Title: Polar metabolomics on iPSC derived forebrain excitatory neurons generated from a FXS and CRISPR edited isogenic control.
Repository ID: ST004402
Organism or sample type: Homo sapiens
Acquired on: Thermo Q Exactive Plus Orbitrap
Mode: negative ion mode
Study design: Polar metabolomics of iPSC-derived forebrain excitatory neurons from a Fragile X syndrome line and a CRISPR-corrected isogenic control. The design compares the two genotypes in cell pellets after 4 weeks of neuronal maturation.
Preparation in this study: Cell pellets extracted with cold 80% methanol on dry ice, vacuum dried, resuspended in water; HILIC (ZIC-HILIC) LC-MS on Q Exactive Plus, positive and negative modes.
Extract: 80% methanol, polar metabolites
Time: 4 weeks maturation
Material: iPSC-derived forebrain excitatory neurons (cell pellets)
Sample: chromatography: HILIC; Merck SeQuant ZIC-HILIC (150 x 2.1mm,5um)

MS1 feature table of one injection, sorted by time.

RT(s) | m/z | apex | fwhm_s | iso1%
505 | 146.058 | 2.0e5 | 14 | -
505 | 481.165 | 1.6e5 | 10 | 16
505 | 459.170 | 9.4e4 | 10 | -
505 | 84.044 | 8.1e4 | 14 | -
505 | 201.019 | 7.2e4 | 20 | -
505 | 291.131 | 7.2e4 | 12 | -
505 | 208.984 | 6.9e4 | 12 | -
505 | 356.150 | 6.4e4 | 18 | -
505 | 329.078 | 6.2e4 | 14 | 7
505 | 271.004 | 5.2e4 | 9 | -
505 | 142.998 | 5.1e4 | 35 | -
505 | 139.006 | 3.9e4 | 6 | -
505 | 155.058 | 3.4e4 | 9 | -
505 | 627.222 | 3.3e4 | 12 | -
505 | 265.021 | 7.4e4 | 22 | 5
506 | 113.023 | 2.7e5 | 30 | -
506 | 175.024 | 2.5e5 | 13 | -
506 | 101.071 | 1.4e5 | 16 | -
506 | 79.956 | 9.8e4 | 12 | -
506 | 163.024 | 7.9e4 | 14 | -
506 | 72.992 | 7.2e4 | 42 | -
506 | 830.155 | 5.8e4 | 10 | -
506 | 649.217 | 3.8e4 | 12 | 25
506 | 361.087 | 3.7e4 | 13 | -
506 | 643.199 | 3.7e4 | 13 | 25
507 | 663.106 | 1.7e5 | 12 | 20
507 | 460.110 | 3.9e4 | 12 | -
508 | 145.055 | 1.8e5 | 13 | -
508 | 319.027 | 1.1e5 | 17 | -
508 | 475.147 | 7.2e4 | 10 | 19
508 | 145.080 | 4.4e4 | 9 | -
509 | 145.066 | 1.2e5 | 16 | -
509 | 145.116 | 5.8e4 | 13 | -
509 | 99.055 | 4.2e4 | 16 | -
511 | 93.045 | 9.2e4 | 30 | -
511 | 132.019 | 7.8e4 | 7 | -
511 | 296.086 | 6.4e4 | 13 | -
511 | 140.046 | 6.3e4 | 17 | -
511 | 165.077 | 6.1e4 | 14 | -
511 | 182.046 | 5.1e4 | 13 | -
511 | 123.901 | 4.7e4 | 43 | -
511 | 218.104 | 3.9e4 | 16 | -
511 | 196.072 | 3.6e4 | 12 | -
511 | 128.071 | 3.5e4 | 7 | -
511 | 119.043 | 3.5e4 | 13 | -
512 | 299.097 | 2.3e5 | 12 | -
512 | 157.086 | 5.3e4 | 61 | -
512 | 162.030 | 5.0e4 | 17 | -
512 | 107.037 | 5.0e4 | 14 | -
512 | 176.082 | 4.4e4 | 14 | -
512 | 151.039 | 3.8e4 | 23 | -
512 | 172.051 | 3.8e4 | 6 | -
512 | 141.066 | 3.7e4 | 6 | -
512 | 227.104 | 3.6e4 | 7 | -
514 | 113.034 | 2.7e5 | 16 | -
514 | 207.036 | 1.1e5 | 25 | -
514 | 117.020 | 8.7e4 | 6 | -
514 | 205.072 | 6.9e4 | 16 | -
514 | 164.082 | 6.0e4 | 17 | -
514 | 104.024 | 5.8e4 | 14 | -
514 | 509.161 | 4.9e4 | 9 | 22
514 | 100.003 | 4.8e4 | 16 | -
514 | 126.019 | 4.8e4 | 29 | -
514 | 79.029 | 4.8e4 | 24 | -
514 | 115.014 | 4.7e4 | 7 | -
514 | 137.046 | 4.7e4 | 16 | -
514 | 123.030 | 4.6e4 | 7 | -
514 | 117.055 | 4.5e4 | 29 | -
514 | 132.039 | 4.0e4 | 6 | -
514 | 84.019 | 3.7e4 | 6 | -
514 | 172.070 | 3.7e4 | 16 | -
514 | 535.152 | 3.7e4 | 12 | 23
514 | 122.071 | 3.5e4 | 19 | -
514 | 97.003 | 3.3e4 | 6 | -
515 | 470.152 | 4.7e4 | 13 | -
515 | 143.035 | 4.3e4 | 7 | -
515 | 216.023 | 3.8e4 | 12 | -
515 | 286.102 | 3.7e4 | 9 | -
516 | 496.179 | 2.7e5 | 12 | 21
516 | 144.066 | 1.5e5 | 16 | -
516 | 170.045 | 1.3e5 | 16 | -
516 | 503.162 | 7.8e4 | 8 | 27
516 | 122.975 | 3.3e4 | 12 | -
517 | 363.091 | 8.0e4 | 10 | 13
517 | 579.241 | 3.4e4 | 16 | 26
517 | 285.082 | 3.4e4 | 9 | -
518 | 259.013 | 2.5e5 | 13 | -
518 | 152.046 | 9.7e4 | 20 | -
518 | 98.035 | 5.8e4 | 17 | -
518 | 94.040 | 5.3e4 | 10 | -
518 | 460.168 | 5.3e4 | 9 | -
518 | 212.067 | 4.8e4 | 12 | -
518 | 153.027 | 4.5e4 | 10 | -
518 | 201.089 | 4.0e4 | 20 | -
518 | 224.067 | 3.7e4 | 12 | -
518 | 126.030 | 3.6e4 | 7 | -
518 | 115.050 | 3.5e4 | 13 | -
519 | 116.927 | 9.2e4 | 48 | -
519 | 162.959 | 7.6e4 | 9 | -
519 | 142.040 | 5.8e4 | 20 | -
519 | 151.062 | 5.6e4 | 16 | -
519 | 185.046 | 5.3e4 | 16 | -
519 | 149.035 | 4.0e4 | 7 | -
519 | 156.942 | 3.7e4 | 10 | -
519 | 108.032 | 3.4e4 | 9 | -
519 | 197.083 | 3.2e4 | 16 | -
521 | 172.957 | 2.0e5 | 10 | -
521 | 272.086 | 1.0e5 | 6 | 17
521 | 154.946 | 9.4e4 | 9 | -
521 | 258.071 | 6.1e4 | 6 | 8
521 | 245.075 | 4.3e4 | 6 | -
521 | 107.037 | 3.9e4 | 6 | -
521 | 212.057 | 3.7e4 | 22 | -
521 | 77.968 | 3.5e4 | 40 | -
522 | 446.152 | 2.6e5 | 6 | 16
522 | 74.992 | 8.8e4 | 60 | -
522 | 194.905 | 5.6e4 | 10 | -
522 | 189.012 | 5.2e4 | 6 | -
522 | 239.040 | 4.8e4 | 9 | -
522 | 261.073 | 4.2e4 | 12 | -
522 | 110.071 | 4.2e4 | 36 | -
522 | 144.014 | 3.7e4 | 9 | -
522 | 204.051 | 3.2e4 | 9 | -
522 | 231.059 | 2.0e5 | 7 | 10
522 | 281.087 | 5.9e4 | 6 | -
524 | 115.002 | 1.8e5 | 4 | -
524 | 421.066 | 1.1e5 | 8 | 14
524 | 328.059 | 1.0e5 | 10 | -
524 | 144.027 | 7.7e4 | 9 | -
524 | 278.001 | 6.2e4 | 6 | -
524 | 187.024 | 3.3e4 | 7 | -
524 | 556.165 | 3.3e4 | 10 | 22
524 | 488.163 | 1.2e5 | 6 | 22
524 | 231.023 | 5.0e4 | 6 | -
525 | 96.976 | 8.1e4 | 65 | -
525 | 152.001 | 7.6e4 | 17 | -
525 | 208.020 | 5.9e4 | 7 | -
525 | 189.040 | 4.1e4 | 35 | -
525 | 323.097 | 3.7e4 | 6 | -
525 | 273.070 | 9.3e4 | 7 | 20
525 | 295.052 | 3.6e4 | 7 | -
527 | 359.043 | 6.5e4 | 10 | -
527 | 259.019 | 5.2e4 | 5 | -
527 | 266.005 | 5.0e4 | 7 | -
528 | 337.051 | 6.2e4 | 6 | 14
528 | 331.046 | 6.2e4 | 7 | -
528 | 381.022 | 5.5e4 | 7 | -
528 | 185.154 | 5.5e4 | 26 | -
528 | 344.079 | 4.7e4 | 10 | -
528 | 516.157 | 4.6e4 | 7 | -
528 | 550.060 | 4.5e4 | 4 | -
528 | 383.084 | 4.5e4 | 7 | -
528 | 353.028 | 4.0e4 | 7 | -
528 | 371.001 | 3.7e4 | 6 | -
528 | 337.063 | 1.5e5 | 7 | 15
529 | 174.027 | 2.3e5 | 6 | -
529 | 78.958 | 2.0e5 | 7 | -
529 | 174.066 | 1.4e5 | 6 | -
529 | 387.040 | 5.4e4 | 7 | 12
529 | 365.046 | 4.3e4 | 7 | 19
529 | 268.095 | 4.0e4 | 7 | -
529 | 294.000 | 3.9e4 | 10 | -
531 | 174.014 | 2.2e5 | 9 | -
531 | 174.055 | 1.9e5 | 6 | -
531 | 105.037 | 1.8e5 | 17 | -
531 | 95.979 | 1.5e5 | 70 | -
531 | 365.058 | 1.3e5 | 7 | 11
531 | 415.035 | 5.6e4 | 7 | 13
531 | 273.966 | 4.8e4 | 7 | -
531 | 315.069 | 4.7e4 | 9 | -
531 | 349.019 | 4.1e4 | 7 | -
531 | 409.017 | 3.5e4 | 6 | -
531 | 304.115 | 2.1e5 | 11 | -
531 | 411.079 | 7.3e4 | 10 | 12
531 | 568.103 | 4.4e4 | 7 | 43
531 | 224.057 | 3.6e4 | 6 | -
532 | 160.051 | 2.7e5 | 7 | -
532 | 164.046 | 2.7e5 | 6 | -
532 | 216.088 | 2.7e5 | 6 | -
532 | 119.024 | 2.6e5 | 6 | -
532 | 214.073 | 2.4e5 | 6 | -
532 | 201.078 | 2.4e5 | 6 | -
532 | 97.039 | 2.4e5 | 6 | -
532 | 135.055 | 2.3e5 | 6 | -
532 | 213.089 | 2.3e5 | 7 | -
532 | 185.082 | 2.3e5 | 4 | -
532 | 96.055 | 2.0e5 | 6 | -
532 | 123.019 | 2.0e5 | 6 | -
532 | 225.089 | 1.9e5 | 4 | -
532 | 150.030 | 1.9e5 | 6 | -
532 | 111.055 | 1.9e5 | 6 | -
532 | 178.061 | 1.8e5 | 4 | -
532 | 120.019 | 1.8e5 | 6 | -
532 | 108.055 | 1.8e5 | 6 | -
532 | 228.089 | 1.8e5 | 3 | -
532 | 155.035 | 1.7e5 | 6 | -
532 | 138.030 | 1.7e5 | 6 | -
532 | 212.094 | 1.7e5 | 6 | -
532 | 119.060 | 1.7e5 | 7 | -
532 | 96.008 | 1.7e5 | 7 | -
532 | 135.030 | 1.7e5 | 4 | -
532 | 165.077 | 1.6e5 | 6 | -
532 | 166.061 | 1.5e5 | 6 | -
532 | 72.008 | 1.5e5 | 16 | -
532 | 185.046 | 1.5e5 | 6 | -
532 | 142.040 | 1.4e5 | 4 | -
532 | 243.100 | 1.3e5 | 4 | -
532 | 133.059 | 1.3e5 | 6 | -
532 | 132.019 | 1.3e5 | 4 | -
532 | 200.057 | 1.3e5 | 24 | -
532 | 94.028 | 1.2e5 | 9 | -
532 | 223.073 | 1.2e5 | 3 | -
532 | 229.084 | 1.2e5 | 3 | -
532 | 251.105 | 1.1e5 | 3 | -
532 | 222.078 | 1.0e5 | 4 | -
532 | 75.027 | 1.0e5 | 16 | -
532 | 230.104 | 9.4e4 | 3 | -
532 | 135.019 | 9.2e4 | 6 | -
532 | 227.105 | 9.2e4 | 3 | -
532 | 242.104 | 9.2e4 | 4 | -
532 | 239.105 | 9.1e4 | 4 | -
532 | 224.094 | 9.0e4 | 4 | -
532 | 241.084 | 8.7e4 | 5 | -
532 | 393.053 | 7.8e4 | 9 | 16
532 | 255.100 | 7.7e4 | 6 | -
532 | 240.089 | 7.3e4 | 4 | -
532 | 269.116 | 7.0e4 | 6 | -
532 | 280.095 | 6.9e4 | 4 | -
532 | 221.104 | 6.1e4 | 4 | -
532 | 226.109 | 6.1e4 | 4 | -
532 | 229.073 | 6.1e4 | 4 | -
532 | 123.030 | 6.1e4 | 4 | -
532 | 117.045 | 5.9e4 | 6 | -
532 | 252.100 | 5.6e4 | 6 | -
532 | 246.099 | 5.5e4 | 4 | -
532 | 257.116 | 5.3e4 | 6 | -
532 | 231.100 | 5.3e4 | 4 | -
532 | 279.100 | 5.2e4 | 4 | -
532 | 227.068 | 5.2e4 | 4 | -
532 | 238.084 | 5.0e4 | 4 | -
532 | 249.089 | 4.9e4 | 4 | -
532 | 221.068 | 4.9e4 | 4 | -
532 | 267.100 | 4.9e4 | 6 | -
532 | 245.115 | 4.8e4 | 4 | -
532 | 260.115 | 4.7e4 | 4 | -
532 | 239.068 | 4.6e4 | 6 | -
532 | 227.093 | 4.5e4 | 4 | -
532 | 282.111 | 4.5e4 | 6 | -
532 | 266.116 | 4.4e4 | 6 | -
532 | 264.100 | 4.4e4 | 4 | -
532 | 224.068 | 4.1e4 | 4 | -
532 | 270.111 | 4.0e4 | 4 | -
532 | 256.120 | 3.9e4 | 4 | -
532 | 226.084 | 3.7e4 | 4 | -
532 | 257.079 | 3.5e4 | 4 | -
532 | 241.120 | 3.3e4 | 4 | -
534 | 96.992 | 1.6e5 | 13 | -
534 | 97.162 | 6.8e4 | 14 | -
534 | 343.064 | 5.4e4 | 9 | 13
534 | 253.145 | 3.9e4 | 4 | -
534 | 349.089 | 3.8e4 | 6 | -
534 | 274.182 | 3.7e4 | 4 | -
534 | 76.028 | 3.3e4 | 6 | -
535 | 196.022 | 2.3e5 | 14 | -
535 | 71.012 | 1.6e5 | 7 | -
535 | 228.205 | 6.4e4 | 4 | -
537 | 174.052 | 2.5e5 | 9 | -
537 | 174.021 | 1.5e5 | 16 | -
537 | 174.056 | 1.3e5 | 6 | -
537 | 133.065 | 1.1e5 | 117 | -
537 | 532.155 | 5.9e4 | 6 | 13
538 | 174.063 | 2.8e5 | 6 | -
538 | 95.960 | 2.2e5 | 6 | -
538 | 329.112 | 5.7e4 | 9 | -
538 | 357.107 | 5.0e4 | 10 | -
538 | 70.028 | 4.0e4 | 14 | -
538 | 243.075 | 3.3e4 | 13 | -
539 | 172.062 | 2.7e5 | 4 | -
539 | 144.056 | 2.4e5 | 9 | -
539 | 187.062 | 2.3e5 | 9 | -
539 | 177.077 | 2.1e5 | 9 | -
539 | 214.073 | 1.6e5 | 9 | -
539 | 212.094 | 1.1e5 | 9 | -
539 | 239.105 | 1.0e5 | 3 | -
539 | 158.035 | 1.0e5 | 4 | -
539 | 200.057 | 8.8e4 | 9 | -
539 | 158.071 | 7.7e4 | 9 | -
539 | 152.046 | 7.7e4 | 9 | -
539 | 227.068 | 7.0e4 | 4 | -
539 | 230.068 | 6.5e4 | 4 | -
539 | 138.030 | 6.2e4 | 7 | -
539 | 134.071 | 6.1e4 | 6 | -
539 | 162.077 | 5.9e4 | 9 | -
539 | 244.084 | 5.8e4 | 4 | -
539 | 135.066 | 5.7e4 | 9 | -
539 | 94.003 | 4.9e4 | 9 | -
539 | 227.105 | 4.8e4 | 4 | -
539 | 265.121 | 4.7e4 | 4 | -
539 | 238.073 | 4.3e4 | 4 | -
539 | 273.110 | 4.1e4 | 4 | -
539 | 231.100 | 4.1e4 | 4 | -
539 | 312.122 | 3.9e4 | 4 | -
539 | 238.084 | 3.9e4 | 4 | -
539 | 297.111 | 3.6e4 | 4 | -
539 | 140.045 | 3.5e4 | 9 | -
539 | 263.105 | 3.5e4 | 4 | -
539 | 283.096 | 3.3e4 | 4 | -
539 | 278.116 | 3.3e4 | 6 | -
540 | 301.065 | 4.0e4 | 15 | 9
541 | 329.060 | 9.0e4 | 10 | 6
541 | 218.035 | 6.6e4 | 13 | -
541 | 98.973 | 4.7e4 | 13 | -
541 | 155.064 | 4.1e4 | 7 | -
542 | 152.011 | 2.5e5 | 16 | -
542 | 228.064 | 2.5e5 | 14 | -
542 | 174.055 | 8.1e4 | 10 | -
542 | 74.992 | 6.3e4 | 7 | -
542 | 132.023 | 6.1e4 | 4 | -
542 | 154.086 | 6.0e4 | 48 | -
542 | 123.901 | 4.9e4 | 19 | -
542 | 94.971 | 4.2e4 | 14 | -
544 | 133.040 | 1.7e5 | 10 | -
544 | 280.036 | 1.6e5 | 14 | 11
544 | 174.112 | 1.0e5 | 6 | -
544 | 224.094 | 6.9e4 | 4 | -
544 | 148.062 | 5.5e4 | 9 | -
544 | 203.057 | 5.0e4 | 9 | -
544 | 300.049 | 5.0e4 | 11 | -
544 | 315.096 | 3.6e4 | 9 | -
544 | 241.121 | 3.6e4 | 4 | -
544 | 226.048 | 3.5e4 | 13 | -
544 | 250.085 | 3.4e4 | 4 | -
544 | 227.093 | 3.4e4 | 5 | -
544 | 242.068 | 3.3e4 | 9 | -
545 | 334.126 | 7.5e4 | 13 | -
547 | 205.960 | 9.4e4 | 14 | -
547 | 192.066 | 7.5e4 | 38 | -
547 | 548.192 | 5.4e4 | 13 | 23
547 | 158.081 | 4.1e4 | 38 | -
547 | 207.955 | 4.1e4 | 10 | -
547 | 520.145 | 3.7e4 | 10 | -
547 | 287.050 | 1.4e5 | 9 | 12
548 | 133.026 | 6.0e4 | 14 | -
548 | 337.079 | 5.1e4 | 11 | 10
548 | 197.092 | 3.7e4 | 10 | -
548 | 200.173 | 3.4e4 | 9 | -
549 | 171.006 | 2.5e5 | 14 | -
549 | 154.011 | 1.0e5 | 14 | -
549 | 132.033 | 9.1e4 | 10 | -
549 | 132.036 | 4.5e4 | 7 | -
549 | 132.078 | 4.0e4 | 10 | -
549 | 187.024 | 3.9e4 | 10 | -
551 | 118.950 | 3.7e4 | 14 | -
551 | 136.948 | 3.7e4 | 10 | -
552 | 242.944 | 3.4e4 | 14 | -
554 | 426.023 | 1.3e5 | 15 | 16
554 | 74.992 | 9.0e4 | 16 | -
554 | 162.040 | 3.5e4 | 10 | -
555 | 393.095 | 7.0e4 | 11 | -
555 | 428.027 | 6.0e4 | 9 | 13
555 | 576.161 | 3.7e4 | 10 | 20
555 | 487.101 | 7.7e4 | 11 | 17
557 | 192.017 | 1.1e5 | 12 | -
557 | 429.058 | 7.8e4 | 9 | 12
557 | 232.083 | 7.6e4 | 10 | 17
557 | 155.035 | 7.5e4 | 9 | -
557 | 243.099 | 7.1e4 | 13 | -
557 | 76.003 | 7.1e4 | 9 | -
557 | 148.062 | 5.5e4 | 14 | -
557 | 137.046 | 5.4e4 | 14 | -
557 | 100.003 | 4.3e4 | 13 | -
557 | 156.066 | 4.3e4 | 35 | -
557 | 264.100 | 4.1e4 | 4 | -
557 | 220.083 | 4.1e4 | 13 | -
557 | 218.068 | 4.0e4 | 13 | -
557 | 215.093 | 3.8e4 | 7 | -
557 | 144.066 | 3.8e4 | 30 | -
557 | 231.100 | 3.6e4 | 4 | -
557 | 226.109 | 3.3e4 | 4 | -
557 | 226.084 | 3.2e4 | 4 | -
558 | 87.007 | 2.3e5 | 9 | -
558 | 415.077 | 7.3e4 | 12 | 10
558 | 120.980 | 5.9e4 | 13 | -
558 | 443.047 | 4.4e4 | 7 | -
558 | 195.050 | 4.1e4 | 27 | -
558 | 604.131 | 3.7e4 | 10 | -
558 | 141.066 | 3.4e4 | 14 | -
558 | 421.065 | 8.9e4 | 9 | 12
559 | 73.028 | 1.5e5 | 42 | -
559 | 94.003 | 1.4e5 | 9 | -
559 | 189.003 | 9.7e4 | 9 | -
559 | 99.007 | 9.3e4 | 26 | -
559 | 96.008 | 8.9e4 | 38 | -
559 | 113.034 | 8.4e4 | 45 | -
559 | 159.030 | 7.8e4 | 9 | -
559 | 178.061 | 7.8e4 | 28 | -
559 | 191.093 | 6.9e4 | 14 | -
559 | 103.039 | 6.7e4 | 20 | -
559 | 165.040 | 6.4e4 | 32 | -
559 | 98.035 | 5.9e4 | 9 | -
